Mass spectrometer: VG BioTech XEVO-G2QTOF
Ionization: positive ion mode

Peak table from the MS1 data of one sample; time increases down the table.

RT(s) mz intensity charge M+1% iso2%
383 155.085 2.2e2 - - -
383 153.128 2.2e2 - - -
383 295.203 2.1e2 - - -
384 1011.491 7.7e2 - - -
384 434.234 5.5e2 - - -
384 269.186 5.2e2 - - -
384 975.556 4.4e2 - - -
384 975.528 4.2e2 - - -
384 323.202 4.0e2 - - -
384 505.308 3.5e2 - - -
384 992.548 2.9e2 - - -
384 171.079 2.6e2 - - -
384 327.195 2.4e2 - - -
384 486.263 2.0e2 - - -
385 505.289 4.9e2 - - -
385 416.229 3.3e2 - - -
385 530.321 2.4e2 - - -
385 293.186 2.0e2 - - -
385 169.979 1.3e2 - - -
387 273.219 5.7e2 - - -
387 377.179 3.6e2 1 35 -
387 407.284 2.7e2 - - -
387 110.020 2.4e2 - - -
388 255.211 6.2e2 - - -
388 625.259 4.5e2 1 52 -
388 583.230 1.7e2 - - -
388 701.334 1.5e2 - - -
388 407.297 3.7e2 - - -
388 359.168 2.0e2 - - -
388 130.964 1.8e2 - - -
388 782.404 1.6e2 - - -
388 468.246 1.5e2 - - -
388 158.005 1.5e2 - - -
389 457.294 7.9e2 - - -
389 705.351 5.3e2 - - -
389 485.256 2.4e2 - - -
389 135.081 2.1e2 - - -
389 992.588 1.5e2 - - -
389 455.276 6.2e2 - - -
389 534.335 5.5e2 - - -
389 691.375 4.7e2 - - -
389 751.394 4.3e2 - - -
389 426.309 4.3e2 - - -
389 444.321 2.3e2 - - -
389 548.312 1.3e2 - - -
390 994.576 4.6e2 - - -
390 455.284 4.4e2 - - -
390 249.165 2.7e2 - - -
390 993.581 1.8e2 - - -
390 221.191 1.4e2 - - -
390 231.054 1.3e2 - - -
391 143.070 7.4e2 - - -
391 959.551 5.9e2 - - -
391 534.353 4.6e2 - - -
391 959.530 3.2e2 - - -
391 525.265 3.2e2 - - -
391 275.629 2.6e2 - - -
391 305.125 1.5e2 - - -
391 975.542 1.4e2 - - -
393 171.103 5.9e2 - - -
393 516.331 5.9e2 - - -
393 997.490 4.7e2 - - -
393 201.163 3.8e2 - - -
393 284.178 3.3e2 - - -
393 217.198 2.0e2 - - -
393 219.174 1.6e2 - - -
395 467.259 2.3e2 - - -
395 502.274 2.2e2 - - -
395 958.562 1.8e2 - - -
395 204.183 1.7e2 - - -
395 509.231 6.4e2 1 16 -
395 415.222 3.9e2 - - -
395 269.180 2.0e2 - - -
396 434.237 3.7e2 - - -
396 510.242 2.0e2 - - -
396 523.202 1.4e2 - - -
396 158.000 1.3e2 - - -
396 415.230 5.3e2 - - -
396 601.229 2.1e2 - - -
396 171.139 1.5e2 - - -
397 377.175 6.3e2 - - -
397 470.253 5.8e2 - - -
397 147.930 1.8e2 - - -
397 550.337 1.4e2 - - -
397 235.172 1.3e2 - - -
397 158.961 5.1e2 - - -
397 260.210 1.6e2 - - -
397 440.297 1.4e2 - - -
398 563.235 1.5e2 - - -
398 958.526 1.3e2 - - -
399 507.215 6.8e2 - - -
399 201.165 4.7e2 - - -
399 203.174 3.2e2 - - -
399 957.552 2.6e2 - - -
399 153.126 2.4e2 - - -
399 130.965 2.2e2 - - -
399 956.544 1.8e2 - - -
399 111.521 1.7e2 - - -
399 485.262 1.4e2 - - -
399 186.956 1.3e2 - - -
399 281.156 1.9e2 - - -
399 121.101 1.8e2 - - -
399 417.254 1.4e2 - - -
399 185.152 1.4e2 - - -
400 533.221 4.3e2 - - -
400 149.134 1.9e2 - - -
400 133.100 1.5e2 - - -
400 483.232 1.5e2 - - -
400 113.017 1.2e2 - - -
400 286.193 1.2e2 - - -
401 505.296 4.2e2 - - -
401 161.132 2.6e2 - - -
401 123.117 2.4e2 - - -
401 523.195 1.2e2 - - -
404 170.087 2.8e2 - - -
404 514.317 2.5e2 - - -
404 387.270 2.3e2 - - -
404 149.930 1.8e2 - - -
404 1235.610 1.4e2 - - -
405 295.229 1.5e2 - - -
406 127.038 6.6e2 - - -
406 105.018 4.7e2 - - -
406 147.117 3.2e2 - - -
406 1006.520 2.6e2 - - -
406 1027.441 2.6e2 - - -
406 1029.511 2.1e2 - - -
406 546.295 1.3e2 - - -
407 290.088 6.9e2 - - -
407 1007.544 4.5e2 - - -
407 751.404 2.2e2 - - -
408 992.555 2.9e2 - - -
408 407.288 1.7e2 - - -
408 309.187 1.6e2 - - -
408 299.173 1.5e2 - - -
411 293.189 4.0e2 - - -
411 971.529 2.7e2 - - -
411 940.539 2.4e2 - - -
411 989.544 1.6e2 - - -
412 397.216 6.9e2 - - -
412 263.145 5.7e2 - - -
414 749.880 5.6e2 1 32 -
414 741.887 4.9e2 - - -
414 151.076 4.7e2 - - -
414 991.556 4.2e2 - - -
414 921.504 3.8e2 - - -
414 211.114 3.7e2 - - -
414 95.085 3.2e2 - - -
414 1497.717 2.7e2 - - -
414 389.212 2.4e2 - - -
414 531.308 2.2e2 - - -
414 499.254 1.8e2 - - -
414 147.931 1.2e2 - - -
416 506.242 7.3e2 - - -
416 516.228 6.3e2 - - -
416 990.540 5.0e2 - - -
416 527.226 4.6e2 - - -
416 565.215 4.1e2 - - -
416 266.632 3.6e2 - - -
416 742.380 3.4e2 - - -
416 282.605 3.2e2 - - -
416 741.380 2.6e2 - - -
416 990.579 1.9e2 - - -
416 496.219 1.9e2 - - -
416 497.212 1.8e2 - - -
418 266.627 2.8e2 - - -
418 274.621 2.8e2 - - -
418 634.319 2.7e2 - - -
420 423.287 7.8e2 - - -
420 526.216 4.2e2 - - -
420 571.340 2.0e2 - - -
420 495.267 1.2e2 - - -
421 509.236 7.0e2 - - -
421 437.258 3.1e2 - - -
421 309.181 2.7e2 - - -
421 293.194 2.3e2 - - -
421 184.987 1.9e2 - - -
421 517.332 1.8e2 - - -
422 455.287 2.4e2 - - -
423 283.603 3.7e2 - - -
423 90.505 1.4e2 - - -
425 135.082 3.0e2 - - -
425 185.154 2.1e2 - - -
425 111.520 1.5e2 - - -
426 203.178 2.5e2 - - -
426 533.338 2.1e2 - - -
426 135.078 1.9e2 - - -
426 149.132 1.6e2 - - -
426 311.202 5.3e2 - - -
426 449.232 5.2e2 - - -
426 972.541 3.6e2 - - -
426 158.959 3.5e2 - - -
426 468.248 1.7e2 - - -
426 988.558 1.5e2 - - -
427 268.180 7.1e2 - - -
427 502.282 4.0e2 - - -
427 203.171 1.5e2 - - -
427 488.318 1.4e2 - - -
427 186.959 1.4e2 - - -
428 467.238 4.4e2 1 33 -
428 527.211 1.8e2 - - -
428 502.301 1.6e2 - - -
428 523.205 3.3e2 - - -
428 203.182 2.7e2 - - -
428 163.036 2.0e2 - - -
428 489.304 1.9e2 - - -
428 169.978 1.4e2 - - -
429 472.272 6.6e2 - - -
429 265.148 2.7e2 - - -
429 990.562 1.6e2 - - -
429 503.264 1.5e2 - - -
429 188.958 1.5e2 - - -
429 999.538 1.3e2 - - -
430 534.345 7.0e2 - - -
430 284.612 2.6e2 2 43 -
431 417.239 4.6e2 - - -
431 506.300 4.4e2 - - -
431 534.323 2.8e2 - - -
431 974.586 2.6e2 - - -
431 997.509 2.5e2 - - -
431 268.171 2.0e2 - - -
431 1015.482 1.6e2 - - -
431 974.523 3.0e2 - - -
431 512.286 2.8e2 - - -
431 973.573 2.4e2 - - -
431 153.126 2.0e2 - - -
431 509.252 1.4e2 - - -
431 309.187 1.3e2 - - -
434 254.086 7.9e2 - - -
434 956.526 5.7e2 - - -
434 305.151 2.6e2 - - -
434 993.495 1.7e2 - - -
434 481.229 1.5e2 - - -
435 512.304 3.7e2 - - -
435 960.492 1.9e2 - - -
435 256.610 1.8e2 - - -
435 387.232 1.4e2 - - -
435 167.142 1.2e2 - - -
436 269.189 3.6e2 - - -
436 397.223 3.2e2 - - -
436 199.170 1.4e2 - - -
437 470.258 2.6e2 - - -
437 269.193 2.3e2 - - -
437 195.993 1.8e2 - - -
437 163.043 1.6e2 - - -
437 154.989 1.4e2 - - -
437 569.320 1.4e2 - - -
438 525.216 1.9e2 - - -
438 502.286 1.5e2 - - -
438 523.206 1.4e2 - - -
439 503.264 1.8e2 - - -
439 90.503 1.5e2 - - -
439 223.989 1.5e2 - - -
439 123.079 1.4e2 - - -
441 472.288 5.3e2 - - -
441 974.570 1.9e2 - - -
441 255.097 1.2e2 - - -
442 285.187 6.8e2 - - -
442 762.382 6.4e2 - - -
442 249.164 5.2e2 - - -
442 305.128 4.4e2 - - -
442 996.503 2.4e2 - - -
442 251.200 1.4e2 - - -
444 285.615 6.8e2 - - -
444 171.077 3.8e2 - - -
444 399.230 3.0e2 - - -
444 275.631 3.0e2 - - -
445 184.985 2.2e2 - - -
445 139.989 1.8e2 - - -
445 548.322 1.3e2 - - -
446 283.173 4.8e2 - - -
446 510.235 2.2e2 - - -
446 158.002 1.7e2 - - -
446 979.497 1.7e2 - - -
446 511.257 1.6e2 - - -
447 110.019 1.6e2 - - -
447 517.349 1.3e2 - - -
449 217.162 2.1e2 - - -
449 514.305 1.7e2 - - -
449 325.237 7.2e2 - - -
449 387.177 2.7e2 - - -
449 113.016 2.6e2 - - -
449 130.050 1.6e2 - - -
450 451.243 3.9e2 - - -
450 139.991 2.3e2 - - -
450 125.096 1.7e2 - - -
450 142.121 1.7e2 - - -
450 527.231 1.6e2 - - -
450 110.022 1.4e2 - - -
450 111.521 3.5e2 - - -
450 525.219 1.9e2 - - -
450 182.962 1.7e2 - - -
450 511.236 1.7e2 - - -
450 153.131 1.4e2 - - -
450 158.961 4.2e2 - - -
450 135.079 2.0e2 - - -
450 470.266 1.9e2 - - -
450 469.283 1.9e2 - - -
450 449.231 1.8e2 - - -
451 488.301 7.2e2 1 36 -
451 156.991 1.5e2 - - -
452 472.265 2.6e2 - - -
452 504.302 2.4e2 - - -
452 327.130 5.8e2 - - -
452 265.162 3.3e2 - - -
452 113.017 1.4e2 - - -
452 275.609 1.3e2 - - -
453 515.280 5.4e2 1 46 -
453 306.120 2.3e2 - - -
453 514.293 1.9e2 - - -
453 521.237 1.6e2 - - -
453 434.243 1.3e2 - - -
453 802.543 1.3e2 - - -
454 560.336 3.7e2 - - -
454 830.558 3.5e2 - - -
454 574.332 1.5e2 - - -
454 543.735 1.5e2 - - -
454 1002.561 1.4e2 - - -
454 328.633 1.3e2 - - -
454 543.231 1.3e2 - - -
454 717.364 2.4e2 - - -
454 1066.528 1.9e2 - - -
454 480.272 1.8e2 - - -
454 585.331 1.4e2 - - -
454 552.244 1.4e2 - - -
455 306.616 6.4e2 2 41 -
455 717.389 6.4e2 - - -
455 533.308 3.9e2 - - -
455 307.613 2.9e2 - - -
455 327.635 2.6e2 - - -
455 523.207 1.7e2 - - -
455 533.334 1.6e2 - - -
455 516.261 1.6e2 - - -
457 209.060 7.4e2 1 17 -
457 531.314 3.9e2 - - -
457 186.982 1.6e2 - - -
458 509.220 5.3e2 - - -
458 718.393 2.7e2 - - -
458 284.615 1.4e2 - - -
458 436.255 6.0e2 - - -
458 516.331 5.6e2 - - -
458 489.290 3.8e2 - - -
458 265.154 3.5e2 - - -
458 311.195 3.0e2 - - -
459 509.239 6.5e2 1 50 -
460 311.203 3.2e2 - - -
460 417.231 2.9e2 - - -
460 265.158 2.2e2 1 23 -
460 169.977 1.8e2 - - -
460 509.230 7.2e2 - - -
460 283.170 4.4e2 - - -
460 153.128 1.4e2 - - -
460 546.324 1.3e2 - - -
460 188.960 1.2e2 - - -
461 514.313 4.4e2 - - -
461 111.520 3.4e2 - - -
461 507.212 2.3e2 - - -
461 449.229 2.6e2 - - -
461 511.192 2.3e2 - - -
461 437.258 1.6e2 - - -
461 293.185 1.5e2 - - -
461 156.987 1.5e2 - - -
461 301.185 1.5e2 - - -
462 90.506 2.3e2 - - -
462 498.257 1.2e2 - - -
462 486.287 4.3e2 1 50 -
462 283.164 3.6e2 - - -
462 184.985 2.8e2 - - -
462 532.308 2.6e2 - - -
462 509.213 1.9e2 - - -
462 486.279 3.3e2 - - -
462 487.268 2.0e2 - - -
462 267.181 2.0e2 - - -
463 267.168 2.0e2 - - -
463 512.307 1.5e2 - - -
463 431.217 2.7e2 - - -
463 135.081 2.4e2 - - -
463 190.959 1.9e2 - - -
463 141.981 1.5e2 - - -
463 505.195 1.3e2 - - -
463 154.986 1.2e2 - - -
463 186.958 1.2e2 - - -
463 110.018 2.2e2 - - -
463 130.968 1.7e2 - - -
463 516.319 1.6e2 - - -
464 158.959 3.8e2 - - -
464 199.171 1.2e2 - - -
464 163.039 2.6e2 - - -
464 530.315 2.2e2 - - -
464 417.227 1.9e2 - - -
464 224.164 1.3e2 - - -
466 267.174 6.6e2 - - -
466 525.241 2.6e2 - - -
466 223.991 1.8e2 - - -
466 551.239 1.6e2 - - -
466 251.201 1.6e2 - - -
466 583.217 1.4e2 - - -
466 507.224 1.3e2 - - -
467 525.222 4.5e2 1 35 -
467 470.260 4.4e2 - - -
467 415.231 3.9e2 1 30 -
